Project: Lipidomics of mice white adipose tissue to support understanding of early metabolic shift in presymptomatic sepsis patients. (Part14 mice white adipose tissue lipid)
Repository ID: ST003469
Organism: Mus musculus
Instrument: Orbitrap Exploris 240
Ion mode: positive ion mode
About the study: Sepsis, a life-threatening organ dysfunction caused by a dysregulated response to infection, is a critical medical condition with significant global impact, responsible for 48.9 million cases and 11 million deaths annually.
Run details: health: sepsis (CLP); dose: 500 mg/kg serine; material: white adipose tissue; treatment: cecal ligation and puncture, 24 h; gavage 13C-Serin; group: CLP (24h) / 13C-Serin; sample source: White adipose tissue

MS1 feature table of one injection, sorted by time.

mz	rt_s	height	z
786.676	617	8.2e5	-
824.557	618	1.1e6	-
501.428	619	1.9e6	1
740.519	619	2.3e6	1
802.491	619	7.0e5	1
1436.069	620	1.7e6	1
620.526	620	1.2e6	-
1044.203	621	2.1e6	1
479.446	621	9.2e5	1
592.494	621	3.4e6	1
629.454	621	2.2e6	1
658.541	621	1.0e6	1
635.466	621	7.5e5	-
652.551	621	6.9e5	1
608.525	622	5.8e6	1
613.480	622	3.9e6	1
630.509	622	1.9e6	1
607.513	622	1.5e6	-
597.449	622	1.3e6	-
636.555	622	1.0e6	1
764.616	622	9.3e5	1
648.556	622	8.1e5	1
634.540	623	1.9e6	1
610.504	623	1.1e6	1
611.463	624	1.6e6	1
627.437	624	8.4e5	1
744.590	625	1.8e6	-
662.572	625	9.6e5	-
606.508	626	4.0e6	-
743.578	626	1.1e6	-
699.553	626	7.3e5	-
774.253	628	6.2e6	1
625.423	628	4.8e6	1
403.284	628	2.6e6	1
632.525	628	2.6e6	1
696.556	628	1.9e6	1
646.541	628	1.2e6	1
427.284	628	1.1e6	1
694.597	628	7.3e5	1
682.541	628	4.1e6	1
467.446	628	7.5e5	-
624.556	630	1.1e6	1
573.449	630	3.7e6	1
862.251	630	1.6e6	1
589.423	630	1.5e6	1
610.539	630	1.1e6	-
639.538	630	7.2e5	1
313.274	631	1.4e6	-
491.446	632	2.0e6	1
817.193	632	1.7e6	1
596.525	632	1.5e6	1
705.508	632	7.0e5	-
638.535	632	1.6e6	-
839.218	632	1.3e6	1
562.520	632	9.3e5	1
355.070	632	7.7e5	-
1054.352	633	5.9e6	1
1020.220	633	1.5e6	1
643.490	633	9.3e5	1
806.503	633	7.0e5	-
1026.320	634	6.0e6	1
1040.328	634	2.3e6	1
1039.315	634	1.1e6	-
385.274	634	3.7e6	1
635.443	634	3.3e6	1
619.470	634	2.4e6	1
999.153	634	9.8e5	1
299.062	634	8.5e5	-
203.081	634	8.1e5	-
212.237	634	7.1e5	-
999.397	634	6.8e5	1
963.251	634	6.5e5	-
629.455	635	8.9e5	-
597.488	636	1.2e6	-
745.624	636	1.0e6	1
202.078	636	5.4e6	-
736.629	636	1.5e6	1
700.552	636	1.3e6	1
1019.216	636	1.3e6	-
694.497	636	1.3e6	-
203.086	636	1.0e6	-
1022.218	636	8.9e5	1
359.029	636	7.3e5	-
703.413	636	6.6e5	-
778.587	636	6.4e5	-
790.535	637	2.4e6	1
683.492	637	2.0e6	-
662.535	637	2.0e6	-
737.459	637	9.2e5	-
1342.926	638	5.6e6	1
701.410	638	3.7e6	1
749.588	638	1.9e6	1
721.508	638	9.2e5	-
1370.958	639	6.5e5	1
439.414	640	1.9e6	1
752.561	640	3.1e6	1
748.585	641	4.4e6	-
766.536	641	8.1e5	-
794.569	643	4.4e6	1
666.566	645	1.0e6	1
